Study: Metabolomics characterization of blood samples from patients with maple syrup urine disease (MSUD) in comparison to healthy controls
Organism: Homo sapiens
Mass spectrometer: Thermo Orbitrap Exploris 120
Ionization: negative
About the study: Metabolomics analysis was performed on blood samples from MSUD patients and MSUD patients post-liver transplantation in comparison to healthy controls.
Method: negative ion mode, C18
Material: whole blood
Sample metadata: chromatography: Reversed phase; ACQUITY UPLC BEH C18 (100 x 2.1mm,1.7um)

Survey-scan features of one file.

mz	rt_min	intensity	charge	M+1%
402.6954	7.38	1.4e6	-	-
207.8461	7.38	1.2e6	-	-
466.6591	7.38	1.2e6	-	-
431.7182	7.38	1.1e6	-	-
411.7118	7.38	1.0e6	-	-
80.0496	7.38	9.1e5	-	-
435.7325	7.38	8.2e5	-	-
409.7146	7.39	2.5e6	-	-
378.6902	7.39	2.1e6	-	-
397.6888	7.39	1.9e6	-	-
430.7171	7.39	1.8e6	-	-
290.8021	7.39	1.8e6	-	-
157.8722	7.39	1.7e6	-	-
439.7070	7.39	1.6e6	-	-
303.0954	7.39	1.5e6	-	-
380.6873	7.39	1.4e6	-	-
404.6929	7.39	1.4e6	-	-
292.8734	7.39	1.2e6	-	-
80.1381	7.39	7.2e5	-	-
222.5002	7.39	7.1e5	-	-
432.7144	7.40	3.9e6	-	-
329.7643	7.40	3.7e6	-	-
114.9193	7.40	3.6e6	-	-
342.7862	7.40	3.1e6	-	-
394.6907	7.40	2.9e6	-	-
182.9774	7.40	2.3e6	-	-
410.7115	7.40	2.2e6	-	-
278.7905	7.40	2.2e6	-	-
420.6886	7.40	1.8e6	-	-
490.6105	7.40	1.7e6	-	-
376.6930	7.40	1.6e6	-	-
472.6447	7.40	1.5e6	-	-
266.8548	7.40	1.2e6	-	-
218.8716	7.40	1.1e6	-	-
184.9751	7.40	1.1e6	-	-
125.9121	7.40	8.9e5	-	-
161.9019	7.41	3.9e6	-	-
157.8700	7.41	2.4e6	-	-
339.8132	7.41	1.7e6	-	-
414.7486	7.41	1.7e6	-	-
236.7693	7.41	1.3e6	-	-
469.7627	7.41	1.3e6	-	-
337.7960	7.41	1.3e6	-	-
153.9729	7.41	1.1e6	-	-
322.8231	7.41	3.7e6	-	-
448.7351	7.41	3.2e6	1	37
440.7460	7.41	3.1e6	-	-
318.8287	7.41	2.4e6	-	-
321.8269	7.41	2.1e6	-	-
216.8743	7.41	1.5e6	-	-
375.8398	7.41	1.3e6	-	-
324.8203	7.41	1.3e6	-	-
466.7955	7.42	4.0e6	1	30
450.7751	7.42	3.7e6	-	-
352.8150	7.42	3.1e6	-	-
566.7525	7.42	3.0e6	-	-
568.7496	7.42	2.9e6	-	-
567.7523	7.42	2.4e6	-	-
570.7476	7.42	2.2e6	-	-
451.7756	7.42	2.0e6	-	-
328.8578	7.42	1.8e6	-	-
489.8202	7.42	1.7e6	-	-
670.7049	7.42	1.4e6	-	-
479.7917	7.42	1.3e6	-	-
674.7004	7.42	1.0e6	-	-
121.9491	7.42	7.4e5	-	-
548.7867	7.42	7.2e5	-	-
578.7786	7.43	3.7e6	-	-
576.7814	7.43	3.6e6	-	-
577.7823	7.43	2.6e6	-	-
330.8548	7.43	2.1e6	-	-
362.8441	7.43	2.1e6	-	-
580.7762	7.43	2.0e6	-	-
574.7836	7.43	1.7e6	-	-
383.8713	7.43	1.5e6	-	-
385.8687	7.43	1.4e6	-	-
682.7308	7.43	1.0e6	-	-
477.8256	7.43	8.7e5	-	-
680.7325	7.43	8.3e5	-	-
446.8324	7.43	7.4e5	-	-
588.8079	7.44	3.9e6	-	-
306.9391	7.44	3.8e6	-	-
596.8392	7.44	3.8e6	1	58
491.8915	7.44	3.6e6	-	-
587.8112	7.44	3.6e6	-	-
471.8336	7.44	3.5e6	-	-
462.8952	7.44	3.1e6	-	-
393.9001	7.44	2.7e6	-	-
589.8085	7.44	2.5e6	-	-
137.9440	7.44	2.3e6	-	-
594.8416	7.44	2.1e6	-	-
501.9200	7.44	2.1e6	-	-
251.9251	7.44	2.0e6	-	-
576.8751	7.44	1.8e6	1	51
455.8645	7.44	1.7e6	-	-
164.9981	7.44	1.4e6	-	-
338.8864	7.44	1.4e6	-	-
320.8885	7.44	1.3e6	-	-
253.9222	7.44	1.2e6	-	-
254.9726	7.44	1.2e6	-	-
499.8488	7.44	1.2e6	1	49
403.9287	7.44	1.1e6	-	-
137.0031	7.44	6.7e5	-	-
446.8946	7.44	6.2e5	-	-
408.8717	7.44	6.2e5	-	-
398.8420	7.44	5.9e5	-	-
145.9491	7.44	4.7e5	-	-
104.9588	7.45	3.7e6	-	-
380.9041	7.45	3.6e6	1	33
114.9876	7.45	3.5e6	-	-
500.9187	7.45	3.2e6	-	-
283.9145	7.45	3.2e6	-	-
163.0009	7.45	3.2e6	-	-
454.8638	7.45	3.0e6	-	-
236.9321	7.45	2.9e6	-	-
173.0298	7.45	2.8e6	-	-
464.8925	7.45	2.7e6	-	-
584.8126	7.45	2.3e6	-	-
585.8137	7.45	2.2e6	-	-
452.8663	7.45	2.1e6	-	-
502.9167	7.45	2.1e6	-	-
595.8423	7.45	1.8e6	-	-
590.8058	7.45	1.7e6	1	41
463.8958	7.45	1.7e6	-	-
395.8971	7.45	1.7e6	-	-
465.8934	7.45	1.7e6	-	-
568.8441	7.45	1.6e6	-	-
135.0059	7.45	1.5e6	-	-
456.8612	7.45	1.5e6	-	-
330.9173	7.45	1.5e6	-	-
453.8676	7.45	1.5e6	-	-
606.8687	7.45	1.4e6	-	-
472.9240	7.45	1.4e6	-	-
92.9588	7.45	1.2e6	-	-
348.9152	7.45	1.2e6	-	-
145.0348	7.45	1.1e6	-	-
308.9366	7.45	1.1e6	-	-
444.8973	7.45	1.0e6	-	-
102.9877	7.45	9.7e5	-	-
466.8911	7.45	9.0e5	-	-
350.9123	7.45	8.5e5	-	-
600.8358	7.45	7.8e5	-	-
442.8375	7.45	6.8e5	-	-
434.8686	7.45	6.6e5	-	-
603.8012	7.45	5.4e5	-	-
303.0924	7.45	5.2e5	-	-
228.9003	7.45	2.3e6	1	20
226.9656	7.45	1.7e6	-	-
340.8836	7.45	1.3e6	-	-
106.9561	7.45	1.3e6	-	-
497.8515	7.45	9.5e5	-	-
170.8701	7.45	8.6e5	-	-
128.9586	7.45	6.8e5	-	-
150.9115	7.45	5.3e5	-	-
165.9348	7.45	4.8e5	-	-
159.8443	7.46	3.7e6	-	-
165.8363	7.46	2.0e6	-	-
138.9515	7.46	8.8e5	-	-
278.8193	7.46	7.0e5	-	-
216.9367	7.47	2.7e6	-	-
189.8612	7.47	2.4e6	-	-
332.8522	7.47	1.4e6	-	-
266.7939	7.47	1.4e6	-	-
312.8569	7.47	1.3e6	-	-
218.9339	7.47	1.3e6	-	-
276.8226	7.47	5.8e5	-	-
143.8676	7.47	4.8e5	-	-
268.7908	7.48	2.2e6	-	-
318.8289	7.48	2.1e6	-	-
191.8575	7.48	1.9e6	-	-
338.7918	7.48	1.8e6	-	-
270.7875	7.48	1.6e6	-	-
443.7445	7.48	1.5e6	-	-
310.8598	7.48	1.3e6	-	-
300.8308	7.48	1.3e6	-	-
458.7645	7.48	8.5e5	-	-
278.9074	7.48	7.9e5	-	-
342.7864	7.48	7.5e5	-	-
398.7477	7.48	6.7e5	-	-
328.8309	7.48	5.7e5	-	-
174.8282	7.49	3.0e6	-	-
442.7432	7.49	2.9e6	-	-
444.7404	7.49	2.7e6	-	-
447.7387	7.49	1.2e6	-	-
309.8010	7.49	1.1e6	-	-
440.7461	7.49	1.1e6	-	-
332.7577	7.49	1.0e6	-	-
206.7886	7.49	1.0e6	-	-
272.7847	7.49	9.6e5	-	-
260.7587	7.49	8.5e5	-	-
314.8541	7.49	8.2e5	-	-
448.7353	7.49	8.2e5	-	-
193.8537	7.49	7.4e5	-	-
270.8760	7.49	7.2e5	-	-
256.7646	7.49	6.5e5	-	-
222.8819	7.49	5.5e5	-	-
142.9212	7.49	5.1e5	-	-
306.8223	7.49	4.9e5	-	-
460.7183	7.49	4.8e5	-	-
207.9087	7.49	4.7e5	-	-
